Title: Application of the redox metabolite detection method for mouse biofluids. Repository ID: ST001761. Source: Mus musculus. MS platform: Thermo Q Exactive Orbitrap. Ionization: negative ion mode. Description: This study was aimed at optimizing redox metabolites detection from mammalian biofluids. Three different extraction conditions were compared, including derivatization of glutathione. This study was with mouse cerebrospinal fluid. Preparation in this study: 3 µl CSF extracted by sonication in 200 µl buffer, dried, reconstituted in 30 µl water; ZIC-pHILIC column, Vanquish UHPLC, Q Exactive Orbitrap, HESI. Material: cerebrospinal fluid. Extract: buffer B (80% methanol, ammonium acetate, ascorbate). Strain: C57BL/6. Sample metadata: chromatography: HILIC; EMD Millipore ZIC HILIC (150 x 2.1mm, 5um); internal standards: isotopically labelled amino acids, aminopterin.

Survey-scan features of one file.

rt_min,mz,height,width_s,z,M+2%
7.29,130.931,2.1e4,27,-,-
7.29,207.012,2.1e4,6,-,-
7.29,237.062,1.9e4,9,-,-
7.31,306.985,7.0e4,5,-,-
7.31,240.015,6.9e4,17,-,-
7.31,298.943,2.6e4,3,-,-
7.31,364.991,2.0e4,3,-,-
7.32,233.028,1.3e5,15,1,-
7.32,189.997,1.2e5,24,-,-
7.32,286.970,9.8e4,22,-,-
7.32,330.980,6.8e4,9,-,-
7.32,131.016,6.6e4,12,-,-
7.32,72.993,4.6e4,27,-,-
7.32,127.040,3.4e4,33,-,-
7.32,285.974,3.3e4,17,-,-
7.32,327.036,3.0e4,6,-,-
7.32,209.993,3.0e4,14,-,-
7.32,124.004,2.6e4,6,-,-
7.32,213.143,2.5e4,17,-,-
7.32,146.966,2.4e4,8,-,-
7.32,146.976,2.3e4,12,-,-
7.32,188.028,2.1e4,6,-,-
7.32,330.935,2.1e4,12,-,-
7.32,107.934,1.9e4,11,-,-
7.34,105.023,1.3e5,11,-,-
7.34,207.997,1.2e5,21,-,-
7.34,127.004,6.2e4,5,-,-
7.34,166.994,4.6e4,20,-,-
7.34,297.009,3.8e4,6,-,-
7.34,74.994,3.5e4,90,-,-
7.34,149.010,3.0e4,59,-,-
7.34,206.031,2.7e4,24,-,-
7.34,123.056,2.4e4,12,-,-
7.34,105.048,2.0e4,14,-,-
7.36,279.036,2.5e4,20,-,-
7.37,96.978,1.1e5,24,-,-
7.37,201.113,2.3e4,6,-,-
7.37,318.047,2.2e4,17,-,-
7.37,328.925,1.9e4,5,-,-
7.39,252.068,3.8e4,17,-,-
7.39,149.046,3.3e4,17,-,-
7.39,92.025,2.6e4,26,-,-
7.39,223.134,2.4e4,12,-,-
7.42,178.096,3.3e4,118,-,-
7.42,122.033,3.1e4,94,-,-
7.42,144.030,2.6e4,29,-,-
7.42,114.056,1.9e4,20,-,-
7.45,180.067,1.6e5,20,-,-
7.45,265.074,8.6e4,12,-,-
7.45,127.004,6.7e4,6,-,-
7.45,142.015,3.7e4,44,-,-
7.45,93.019,3.1e4,11,-,-
7.45,264.077,2.7e4,11,-,-
7.45,299.044,2.3e4,8,-,-
7.45,188.028,2.1e4,6,-,-
7.46,364.991,2.4e4,3,-,-
7.47,306.986,8.7e4,5,-,-
7.47,169.850,7.1e4,12,-,-
7.47,257.981,6.9e4,5,-,-
7.47,189.091,3.7e4,18,-,-
7.47,224.083,3.0e4,9,-,-
7.47,189.041,2.9e4,17,-,-
7.47,215.020,2.9e4,29,-,-
7.47,124.991,2.8e4,17,-,-
7.47,426.937,2.5e4,3,-,-
7.47,151.077,2.4e4,18,-,-
7.47,165.997,2.3e4,27,-,-
7.47,144.976,2.2e4,20,-,-
7.47,119.035,2.2e4,23,-,-
7.47,137.987,2.1e4,17,-,-
7.50,245.078,1.0e5,19,-,-
7.50,245.030,4.3e4,17,-,-
7.50,163.113,2.1e4,21,-,-
7.52,212.076,8.2e4,21,-,-
7.52,167.852,4.8e4,14,-,-
7.52,94.993,3.4e4,130,-,-
7.52,202.049,2.9e4,14,-,-
7.52,249.171,2.5e4,6,-,-
7.52,257.925,2.3e4,11,-,-
7.52,196.011,2.0e4,21,-,-
7.52,336.899,1.9e4,9,-,-
7.55,168.030,2.2e4,32,-,-
7.55,252.935,2.0e4,8,-,-
7.57,222.765,1.4e5,9,-,-
7.57,224.763,9.3e4,8,-,-
7.57,220.008,4.0e4,14,-,-
7.57,170.994,3.4e4,11,-,-
7.57,460.330,2.8e4,5,-,-
7.57,163.897,2.6e4,12,-,-
7.57,199.134,2.3e4,26,-,-
7.57,203.039,2.3e4,9,-,-
7.57,191.989,2.2e4,15,-,-
7.57,149.995,2.2e4,24,-,-
7.57,367.359,2.1e4,8,-,-
7.57,174.955,2.1e4,17,-,-
7.57,254.933,2.0e4,11,-,-
7.57,221.118,1.9e4,13,-,-
7.60,142.917,1.3e5,12,-,-
7.60,306.986,9.9e4,3,-,-
7.60,252.884,9.6e4,17,-,-
